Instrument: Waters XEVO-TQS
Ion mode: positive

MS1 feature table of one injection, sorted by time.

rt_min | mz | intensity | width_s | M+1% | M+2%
8.91 | 256.865 | 3.0e6 | 68 | - | -
8.91 | 177.754 | 2.6e6 | 9 | - | -
8.91 | 194.780 | 2.3e6 | 30 | - | -
8.91 | 161.561 | 2.1e6 | 6 | - | -
8.92 | 174.170 | 3.5e6 | 45 | - | -
8.92 | 143.063 | 2.9e6 | 19 | - | -
8.92 | 207.069 | 2.8e6 | 35 | - | -
8.92 | 75.346 | 2.8e6 | 24 | - | -
8.92 | 288.483 | 2.6e6 | 14 | - | -
8.94 | 216.541 | 3.6e6 | 18 | - | -
8.94 | 189.659 | 3.6e6 | 65 | - | -
8.94 | 129.622 | 3.5e6 | 11 | - | -
8.94 | 177.818 | 2.6e6 | 12 | - | -
8.94 | 149.336 | 2.6e6 | 10 | - | -
8.94 | 256.481 | 2.4e6 | 7 | - | -
8.94 | 206.877 | 2.3e6 | 18 | - | -
8.94 | 164.441 | 1.6e6 | 8 | - | -
8.96 | 173.274 | 3.0e6 | 12 | - | -
8.96 | 142.743 | 2.4e6 | 44 | - | -
8.96 | 131.735 | 2.3e6 | 7 | - | -
8.96 | 282.723 | 1.7e6 | 7 | - | -
8.97 | 160.409 | 2.8e6 | 26 | - | -
8.97 | 170.906 | 2.0e6 | 12 | - | -
8.99 | 173.018 | 2.7e6 | 28 | - | -
8.99 | 147.736 | 2.5e6 | 15 | - | -
8.99 | 238.751 | 2.2e6 | 8 | - | -
8.99 | 272.930 | 2.1e6 | 7 | - | -
8.99 | 134.679 | 1.9e6 | 8 | - | -
8.99 | 162.265 | 1.8e6 | 10 | - | -
9.01 | 110.805 | 2.3e6 | 16 | - | -
9.01 | 129.686 | 2.2e6 | 18 | - | -
9.02 | 228.574 | 2.8e6 | 16 | - | -
9.02 | 117.013 | 2.6e6 | 16 | - | -
9.02 | 161.625 | 2.0e6 | 14 | - | -
9.02 | 88.979 | 2.0e6 | 6 | - | -
9.02 | 114.965 | 1.7e6 | 11 | - | -
9.04 | 217.053 | 2.9e6 | 33 | - | -
9.04 | 206.813 | 2.8e6 | 14 | - | -
9.04 | 88.915 | 2.2e6 | 15 | - | -
9.04 | 228.638 | 2.1e6 | 9 | - | -
9.04 | 184.027 | 2.0e6 | 15 | - | -
9.06 | 288.931 | 2.8e6 | 25 | - | -
9.06 | 161.369 | 2.6e6 | 29 | - | -
9.06 | 139.607 | 2.5e6 | 19 | - | -
9.06 | 134.871 | 2.5e6 | 8 | - | -
9.06 | 137.751 | 2.3e6 | 9 | - | -
9.06 | 132.503 | 2.2e6 | 27 | - | -
9.06 | 132.439 | 2.2e6 | 15 | - | -
9.06 | 175.450 | 2.0e6 | 14 | - | -
9.06 | 139.863 | 2.0e6 | 6 | - | -
9.07 | 139.159 | 2.6e6 | 49 | - | -
9.07 | 194.972 | 2.5e6 | 7 | - | -
9.07 | 177.370 | 2.4e6 | 35 | - | -
9.07 | 124.822 | 2.3e6 | 15 | - | -
9.07 | 148.120 | 2.1e6 | 8 | - | -
9.07 | 200.860 | 1.8e6 | 10 | - | -
9.07 | 102.804 | 1.7e6 | 6 | - | -
9.07 | 179.034 | 1.6e6 | 7 | - | -
9.09 | 175.514 | 3.1e6 | 11 | - | -
9.09 | 138.519 | 2.9e6 | 33 | - | -
9.09 | 256.481 | 2.7e6 | 41 | - | -
9.09 | 288.867 | 2.5e6 | 7 | - | -
9.09 | 159.385 | 2.1e6 | 9 | - | -
9.11 | 150.296 | 3.1e6 | 19 | - | -
9.11 | 119.510 | 3.0e6 | 25 | - | -
9.11 | 138.071 | 2.7e6 | 34 | - | -
9.11 | 257.057 | 2.5e6 | 23 | - | -
9.11 | 288.675 | 2.5e6 | 9 | - | -
9.11 | 143.255 | 2.2e6 | 6 | - | -
9.11 | 125.078 | 2.0e6 | 16 | - | -
9.12 | 121.238 | 3.1e6 | 48 | - | -
9.12 | 173.082 | 3.0e6 | 9 | - | -
9.12 | 129.878 | 2.9e6 | 34 | - | -
9.12 | 206.749 | 2.8e6 | 6 | - | -
9.12 | 288.483 | 2.5e6 | 10 | - | -
9.12 | 183.707 | 1.9e6 | 12 | - | -
9.12 | 184.155 | 1.7e6 | 13 | - | -
9.12 | 133.911 | 1.7e6 | 7 | - | -
9.14 | 172.762 | 2.6e6 | 11 | - | -
9.14 | 147.864 | 2.5e6 | 15 | - | -
9.16 | 147.416 | 3.3e6 | 24 | - | -
9.16 | 229.022 | 2.4e6 | 23 | - | -
9.16 | 172.570 | 2.2e6 | 7 | - | -
9.16 | 142.551 | 2.1e6 | 13 | - | -
9.16 | 238.687 | 1.8e6 | 6 | - | -
9.17 | 139.223 | 2.7e6 | 12 | - | -
9.17 | 122.262 | 2.5e6 | 5 | - | -
9.17 | 134.743 | 2.4e6 | 21 | - | -
9.17 | 142.615 | 2.3e6 | 7 | - | -
9.17 | 164.697 | 2.0e6 | 7 | - | -
9.17 | 111.189 | 1.6e6 | 9 | - | -
9.19 | 142.871 | 2.6e6 | 21 | - | -
9.19 | 134.807 | 2.2e6 | 10 | - | -
9.19 | 161.689 | 2.2e6 | 7 | - | -
9.19 | 191.515 | 2.2e6 | 17 | - | -
9.19 | 203.036 | 2.0e6 | 8 | - | -
9.19 | 272.802 | 1.9e6 | 9 | - | -
9.19 | 131.799 | 1.9e6 | 9 | - | -
9.21 | 202.908 | 3.3e6 | 6 | - | -
9.21 | 122.198 | 3.2e6 | 26 | - | -
9.21 | 130.198 | 3.0e6 | 10 | - | -
9.21 | 147.928 | 2.7e6 | 6 | - | -
9.21 | 137.687 | 2.5e6 | 24 | - | -
9.21 | 131.671 | 2.2e6 | 12 | - | -
9.21 | 273.058 | 2.0e6 | 9 | - | -
9.21 | 226.590 | 1.9e6 | 11 | - | -
9.22 | 134.999 | 3.0e6 | 5 | - | -
9.22 | 191.579 | 2.5e6 | 22 | - | -
9.22 | 177.946 | 2.5e6 | 10 | - | -
9.22 | 228.830 | 2.3e6 | 30 | - | -
9.22 | 110.869 | 2.0e6 | 9 | - | -
9.22 | 172.634 | 2.0e6 | 13 | - | -
9.24 | 138.199 | 2.0e6 | 11 | - | -
9.26 | 279.330 | 2.6e6 | 27 | - | -
9.26 | 134.935 | 2.0e6 | 6 | - | -
9.26 | 206.621 | 1.6e6 | 9 | - | -
9.27 | 207.133 | 2.6e6 | 22 | - | -
9.27 | 161.881 | 2.0e6 | 7 | - | -
9.29 | 122.070 | 3.1e6 | 48 | - | -
9.29 | 124.950 | 2.9e6 | 16 | - | -
9.29 | 278.370 | 2.6e6 | 10 | - | -
9.29 | 288.995 | 2.3e6 | 10 | - | -
9.29 | 139.863 | 2.2e6 | 4 | - | -
9.29 | 200.988 | 1.9e6 | 8 | - | -
9.29 | 120.342 | 1.6e6 | 8 | - | -
9.29 | 137.623 | 1.5e6 | 8 | - | -
9.31 | 194.780 | 2.4e6 | 16 | - | -
9.31 | 131.927 | 2.3e6 | 13 | - | -
9.31 | 130.006 | 2.2e6 | 7 | - | -
9.31 | 173.146 | 2.2e6 | 15 | - | -
9.31 | 228.766 | 2.0e6 | 8 | - | -
9.31 | 124.566 | 2.0e6 | 7 | - | -
9.31 | 206.813 | 1.8e6 | 6 | - | -
9.32 | 226.654 | 3.3e6 | 16 | - | -
9.32 | 218.333 | 2.1e6 | 9 | - | -
9.32 | 133.079 | 2.1e6 | 8 | - | -
9.32 | 147.736 | 2.0e6 | 12 | - | -
9.34 | 172.826 | 2.6e6 | 14 | - | -
9.34 | 143.063 | 2.2e6 | 11 | - | -
9.34 | 288.867 | 2.0e6 | 9 | - | -
9.34 | 129.558 | 2.0e6 | 8 | - | -
9.34 | 88.659 | 1.9e6 | 19 | - | -
9.34 | 162.073 | 1.8e6 | 11 | - | -
9.36 | 216.541 | 3.1e6 | 22 | - | -
9.36 | 116.437 | 2.6e6 | 15 | - | -
9.36 | 131.863 | 2.3e6 | 11 | - | -
9.36 | 202.652 | 2.0e6 | 30 | - | -
9.36 | 217.501 | 1.5e6 | 6 | - | -
9.37 | 226.782 | 3.5e6 | 28 | - | -
9.37 | 133.143 | 2.3e6 | 12 | - | -
9.37 | 178.138 | 2.1e6 | 10 | - | -
9.37 | 172.570 | 2.0e6 | 12 | - | -
9.39 | 195.100 | 2.3e6 | 7 | - | -
9.39 | 178.906 | 1.8e6 | 11 | - | -
9.41 | 139.671 | 2.2e6 | 8 | - | -
9.41 | 148.312 | 2.2e6 | 11 | - | -
9.41 | 192.091 | 2.1e6 | 8 | - | -
9.41 | 256.353 | 2.1e6 | 8 | - | -
9.41 | 147.352 | 2.1e6 | 11 | - | -
9.41 | 178.010 | 2.0e6 | 17 | - | -
9.41 | 110.805 | 2.0e6 | 10 | - | -
9.41 | 274.914 | 1.8e6 | 7 | - | -
9.41 | 148.120 | 1.7e6 | 13 | - | -
9.41 | 125.014 | 1.4e6 | 9 | - | -
9.42 | 189.723 | 2.8e6 | 23 | - | -
9.42 | 88.851 | 2.7e6 | 23 | - | -
9.42 | 142.935 | 2.5e6 | 13 | - | -
9.42 | 134.871 | 2.4e6 | 23 | - | -
9.42 | 288.675 | 2.1e6 | 12 | - | -
9.42 | 207.005 | 1.9e6 | 9 | - | -
9.42 | 256.289 | 1.6e6 | 7 | - | -
9.44 | 227.230 | 3.3e6 | 22 | - | -
9.44 | 116.629 | 3.0e6 | 39 | - | -
9.44 | 256.993 | 2.7e6 | 17 | - | -
9.44 | 133.207 | 2.4e6 | 15 | - | -
9.44 | 194.844 | 2.4e6 | 27 | - | -
9.44 | 111.125 | 2.3e6 | 23 | - | -
9.44 | 202.716 | 2.3e6 | 17 | - | -
9.44 | 139.223 | 2.3e6 | 17 | - | -
9.44 | 172.762 | 2.1e6 | 9 | - | -
9.44 | 129.942 | 2.1e6 | 9 | - | -
9.44 | 228.894 | 1.9e6 | 7 | - | -
9.44 | 119.446 | 1.9e6 | 9 | - | -
9.44 | 164.313 | 1.8e6 | 9 | - | -
9.46 | 174.234 | 3.4e6 | 42 | - | -
9.46 | 172.954 | 2.9e6 | 16 | - | -
9.46 | 202.780 | 2.6e6 | 17 | - | -
9.46 | 135.063 | 2.3e6 | 9 | - | -
9.46 | 122.262 | 2.1e6 | 15 | - | -
9.46 | 124.822 | 2.0e6 | 12 | - | -
9.46 | 125.142 | 1.8e6 | 6 | - | -
9.47 | 117.205 | 2.6e6 | 12 | - | -
9.47 | 163.609 | 2.4e6 | 14 | - | -
9.47 | 202.588 | 2.4e6 | 5 | - | -
9.47 | 88.531 | 2.3e6 | 10 | - | -
9.47 | 174.298 | 2.0e6 | 10 | - | -
9.47 | 257.121 | 1.9e6 | 8 | - | -
9.47 | 189.403 | 1.6e6 | 13 | - | -
9.49 | 176.154 | 3.2e6 | 40 | - | -
9.49 | 194.972 | 2.8e6 | 29 | - | -
9.49 | 218.013 | 2.4e6 | 13 | - | -
9.49 | 134.935 | 2.1e6 | 15 | - | -
9.49 | 88.787 | 1.9e6 | 8 | - | -
9.49 | 110.869 | 1.8e6 | 12 | - | -
9.51 | 203.100 | 2.5e6 | 19 | - | -
9.51 | 288.611 | 1.6e6 | 9 | - | -
9.52 | 189.787 | 3.0e6 | 27 | - | -
9.52 | 149.336 | 2.6e6 | 50 | - | -
9.52 | 120.342 | 2.3e6 | 15 | - | -
9.52 | 129.814 | 2.1e6 | 13 | - | -
9.52 | 131.735 | 2.0e6 | 12 | - | -
9.52 | 130.006 | 1.7e6 | 12 | - | -
9.54 | 227.294 | 3.2e6 | 36 | - | -
9.54 | 116.501 | 2.8e6 | 20 | - | -
9.54 | 202.972 | 2.5e6 | 18 | - | -
9.54 | 226.526 | 2.3e6 | 7 | - | -
9.54 | 124.886 | 2.3e6 | 14 | - | -
9.54 | 164.249 | 2.3e6 | 31 | - | -
9.54 | 137.879 | 2.2e6 | 11 | - | -
9.54 | 161.433 | 2.2e6 | 13 | - | -
9.54 | 161.369 | 2.1e6 | 16 | - | -
9.56 | 272.674 | 2.2e6 | 14 | - | -
9.56 | 139.351 | 2.0e6 | 7 | - | -
9.56 | 257.057 | 2.0e6 | 9 | - | -
9.56 | 120.534 | 1.9e6 | 6 | - | -
9.56 | 147.864 | 1.6e6 | 10 | - | -
9.57 | 138.455 | 2.5e6 | 40 | - | -
9.57 | 131.927 | 2.3e6 | 15 | - | -
9.57 | 202.716 | 2.3e6 | 7 | - | -
9.57 | 131.863 | 1.9e6 | 17 | - | -
9.57 | 181.211 | 1.9e6 | 13 | - | -
9.59 | 226.718 | 2.9e6 | 6 | - | -
9.59 | 142.551 | 2.5e6 | 17 | - | -
9.59 | 203.036 | 2.1e6 | 10 | - | -
9.59 | 272.738 | 2.0e6 | 8 | - | -
9.59 | 89.043 | 1.8e6 | 6 | - | -
9.61 | 143.063 | 2.3e6 | 7 | - | -
9.61 | 206.877 | 2.2e6 | 9 | - | -
9.61 | 137.431 | 2.2e6 | 7 | - | -
9.61 | 134.487 | 1.9e6 | 21 | - | -
9.61 | 172.826 | 1.9e6 | 10 | - | -
9.61 | 161.561 | 1.9e6 | 15 | - | -
9.62 | 161.881 | 2.8e6 | 20 | - | -
9.62 | 147.608 | 2.7e6 | 8 | - | -
9.62 | 162.073 | 2.6e6 | 23 | - | -
9.62 | 162.009 | 2.3e6 | 5 | - | -
9.62 | 148.056 | 2.1e6 | 10 | - | -
9.62 | 206.941 | 2.0e6 | 20 | - | -
9.64 | 137.687 | 2.4e6 | 19 | - | -
9.64 | 192.731 | 1.6e6 | 10 | - | -
9.66 | 229.086 | 2.3e6 | 11 | - | -
9.66 | 143.191 | 2.1e6 | 11 | - | -
9.66 | 217.181 | 1.8e6 | 23 | - | -
9.66 | 202.460 | 1.8e6 | 11 | - | -
9.66 | 177.754 | 1.6e6 | 18 | - | -
9.67 | 256.545 | 2.1e6 | 17 | - | -
9.67 | 217.757 | 1.9e6 | 9 | - | -
9.69 | 172.698 | 2.5e6 | 11 | - | -
9.69 | 161.497 | 2.3e6 | 14 | - | -
9.69 | 228.958 | 2.3e6 | 13 | - | -
9.69 | 160.025 | 2.1e6 | 15 | - | -
9.69 | 177.946 | 2.1e6 | 10 | - | -
9.69 | 203.164 | 2.1e6 | 14 | - | -
9.69 | 189.531 | 2.0e6 | 6 | - | -
9.69 | 279.330 | 2.0e6 | 13 | - | -
9.69 | 278.370 | 1.9e6 | 8 | - | -
9.69 | 134.039 | 1.5e6 | 10 | - | -
9.71 | 164.121 | 2.3e6 | 22 | - | -
9.71 | 216.541 | 2.2e6 | 18 | - | -
9.71 | 179.034 | 2.1e6 | 10 | - | -
9.71 | 172.954 | 2.0e6 | 13 | - | -
9.71 | 142.935 | 1.9e6 | 16 | - | -
9.72 | 125.142 | 2.1e6 | 9 | - | -
9.72 | 61.329 | 1.9e6 | 11 | - | -
9.72 | 131.799 | 1.7e6 | 14 | - | -
9.72 | 183.835 | 1.6e6 | 5 | - | -
9.72 | 173.402 | 1.4e6 | 11 | - | -
9.74 | 124.630 | 2.9e6 | 6 | - | -
9.74 | 163.353 | 2.3e6 | 14 | - | -
9.74 | 202.908 | 2.2e6 | 24 | - | -
9.74 | 131.479 | 2.1e6 | 9 | - | -
9.74 | 137.495 | 1.8e6 | 10 | - | -
9.74 | 120.534 | 1.8e6 | 11 | - | -
9.74 | 150.424 | 1.4e6 | 7 | - | -
9.76 | 274.658 | 2.3e6 | 11 | - | -
9.76 | 143.127 | 1.8e6 | 7 | - | -
9.76 | 194.716 | 1.6e6 | 15 | - | -
9.77 | 125.078 | 2.6e6 | 6 | - | -
9.77 | 129.750 | 2.4e6 | 9 | - | -
9.77 | 288.931 | 2.1e6 | 12 | - | -
9.77 | 178.074 | 1.9e6 | 7 | - | -
9.77 | 183.771 | 1.8e6 | 11 | - | -
9.77 | 88.787 | 1.7e6 | 6 | - | -
9.79 | 135.191 | 3.4e6 | 14 | - | -
9.79 | 192.795 | 2.4e6 | 9 | - | -
9.79 | 132.439 | 2.3e6 | 9 | - | -
9.79 | 226.718 | 1.9e6 | 9 | - | -
9.79 | 139.671 | 1.7e6 | 19 | - | -
9.79 | 200.732 | 1.6e6 | 6 | - | -
9.81 | 176.218 | 3.1e6 | 28 | - | -
9.81 | 138.647 | 2.0e6 | 4 | - | -
9.81 | 194.652 | 1.9e6 | 8 | - | -
9.81 | 178.906 | 1.9e6 | 12 | - | -
9.81 | 163.417 | 1.9e6 | 6 | - | -
9.81 | 111.061 | 1.9e6 | 5 | - | -
9.83 | 138.263 | 2.7e6 | 5 | - | -
9.83 | 226.654 | 1.9e6 | 8 | - | -
9.83 | 124.822 | 1.8e6 | 8 | - | -
9.83 | 147.672 | 1.7e6 | 8 | - | -
9.83 | 178.010 | 1.6e6 | 12 | - | -
9.83 | 142.679 | 1.5e6 | 12 | - | -
9.83 | 173.082 | 1.5e6 | 9 | - | -
9.84 | 163.609 | 2.2e6 | 7 | - | -
9.86 | 130.262 | 2.3e6 | 8 | - | -
9.86 | 217.245 | 1.5e6 | 13 | - | -
9.88 | 189.659 | 1.8e6 | 8 | - | -
9.89 | 147.352 | 2.1e6 | 7 | - | -
9.89 | 132.119 | 2.1e6 | 10 | - | -
9.91 | 195.100 | 2.1e6 | 14 | - | -
9.91 | 138.391 | 1.4e6 | 10 | - | -
